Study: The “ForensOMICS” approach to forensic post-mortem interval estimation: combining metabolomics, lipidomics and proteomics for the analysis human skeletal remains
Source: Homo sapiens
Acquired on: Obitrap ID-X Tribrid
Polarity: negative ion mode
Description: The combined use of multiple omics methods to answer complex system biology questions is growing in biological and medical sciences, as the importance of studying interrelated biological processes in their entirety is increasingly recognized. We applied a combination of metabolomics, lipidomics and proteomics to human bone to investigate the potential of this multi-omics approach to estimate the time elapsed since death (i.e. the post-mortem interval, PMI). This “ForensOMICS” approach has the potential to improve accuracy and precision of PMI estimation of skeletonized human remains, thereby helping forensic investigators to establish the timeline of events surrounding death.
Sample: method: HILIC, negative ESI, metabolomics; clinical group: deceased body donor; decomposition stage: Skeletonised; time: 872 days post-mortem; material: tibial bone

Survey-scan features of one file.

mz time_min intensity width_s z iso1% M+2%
1020.515 6.43 7.0e4 10 - - -
831.524 6.43 5.9e4 7 - - -
754.390 6.43 5.1e4 7 - - -
671.570 6.43 4.0e4 5 - - -
799.527 6.44 2.8e5 8 1 55 18
861.542 6.44 1.4e5 7 1 59 28
704.581 6.44 1.1e5 6 1 50 -
929.529 6.44 6.0e4 8 - - -
742.808 6.44 5.3e4 6 - - -
692.581 6.44 5.3e4 11 - - -
900.525 6.44 5.0e4 9 1 50 -
764.553 6.45 1.8e5 7 - - -
867.513 6.45 9.5e4 8 1 50 -
597.436 6.45 6.1e4 8 1 59 -
747.306 6.45 5.3e4 5 2 96 -
537.378 6.45 4.8e4 9 - - -
945.507 6.46 1.8e5 8 - - -
688.390 6.46 1.1e5 11 - - -
873.508 6.46 1.1e5 9 1 53 42
765.571 6.46 1.0e5 8 1 54 -
547.471 6.46 9.1e4 8 1 45 -
600.373 6.46 6.7e4 16 - - -
727.622 6.46 6.6e4 8 1 55 -
1079.837 6.46 5.9e4 4 1 57 -
580.493 6.46 5.7e4 7 - - -
890.498 6.46 4.9e4 6 - - -
583.470 6.47 1.3e5 16 1 45 -
806.525 6.47 1.2e5 8 - - -
581.513 6.47 1.0e5 6 1 42 -
832.538 6.47 8.4e4 8 1 57 -
930.532 6.47 5.1e4 7 - - -
941.495 6.47 5.1e4 12 - - -
607.528 6.49 1.8e5 6 1 49 15
1019.511 6.50 1.2e5 10 - - -
1014.497 6.50 5.4e4 9 - - -
616.513 6.51 5.0e4 8 1 61 -
1087.499 6.52 5.6e4 11 1 84 -
535.383 6.53 4.7e4 18 - - -
659.511 6.54 1.1e5 5 1 38 -
847.699 6.54 9.2e4 16 1 45 -
760.555 6.54 7.9e4 5 1 49 -
592.492 6.57 8.9e4 6 1 35 -
609.486 6.57 8.3e4 18 - - -
439.282 6.57 7.7e4 29 - - -
582.468 6.57 7.6e4 6 - - -
517.298 6.57 5.2e4 24 1 38 -
412.121 6.57 4.7e4 24 1 25 -
577.445 6.58 2.4e5 6 1 40 -
841.565 6.58 1.1e5 7 1 46 -
451.377 6.60 4.7e4 6 1 35 -
714.578 6.61 2.9e5 6 1 49 36
741.598 6.61 1.4e5 6 1 49 -
640.441 6.61 9.3e4 4 1 36 -
838.583 6.61 8.8e4 5 1 61 -
613.422 6.61 7.2e4 5 1 53 40
774.375 6.61 4.1e4 17 - - -
623.450 6.62 2.8e5 6 1 40 11
737.427 6.62 8.3e4 5 1 62 -
588.895 6.62 5.0e4 18 - - -
610.489 6.62 4.5e4 16 - - -
442.892 6.62 4.5e4 15 - - -
498.914 6.62 4.4e4 9 - - -
792.595 6.62 4.3e4 6 1 51 -
508.874 6.62 4.2e4 18 - - -
726.385 6.63 7.9e4 15 - - -
560.347 6.63 6.9e4 20 - - -
772.374 6.64 1.1e5 17 1 61 -
514.891 6.64 1.0e5 16 - - -
520.908 6.64 8.6e4 16 - - -
446.904 6.65 1.2e5 18 - - -
547.471 6.65 7.9e4 7 - - -
730.328 6.65 6.0e4 18 1 69 -
374.905 6.65 4.0e4 17 - - -
605.334 6.66 4.7e4 17 - - -
702.542 6.66 4.3e4 6 - - -
831.420 6.68 5.6e4 12 1 45 -
617.429 6.68 4.4e4 10 - - -
763.433 6.69 6.8e4 13 1 45 -
813.716 6.69 4.7e4 6 1 76 -
891.744 6.70 2.8e5 6 1 66 30
695.445 6.70 2.4e5 15 1 44 10
1005.830 6.70 1.7e5 10 1 71 37
595.447 6.70 1.6e5 17 1 42 -
706.596 6.70 1.4e5 7 1 44 -
696.569 6.70 1.4e5 8 - - -
689.429 6.70 1.2e5 16 - - -
1119.950 6.70 1.2e5 5 1 97 23
858.607 6.70 1.0e5 6 1 56 19
963.783 6.70 8.5e4 11 1 79 34
757.416 6.70 8.1e4 11 - - -
367.356 6.70 7.7e4 8 1 24 -
723.588 6.70 6.9e4 7 1 47 -
685.419 6.71 7.1e4 13 - - -
744.522 6.72 9.6e4 11 - - -
582.878 6.72 7.5e4 16 - - -
825.403 6.72 6.4e4 13 1 54 -
893.390 6.72 4.7e4 10 1 54 -
1068.949 6.73 1.7e5 6 1 83 -
802.557 6.73 1.4e5 6 1 42 11
452.921 6.73 1.3e5 17 - - -
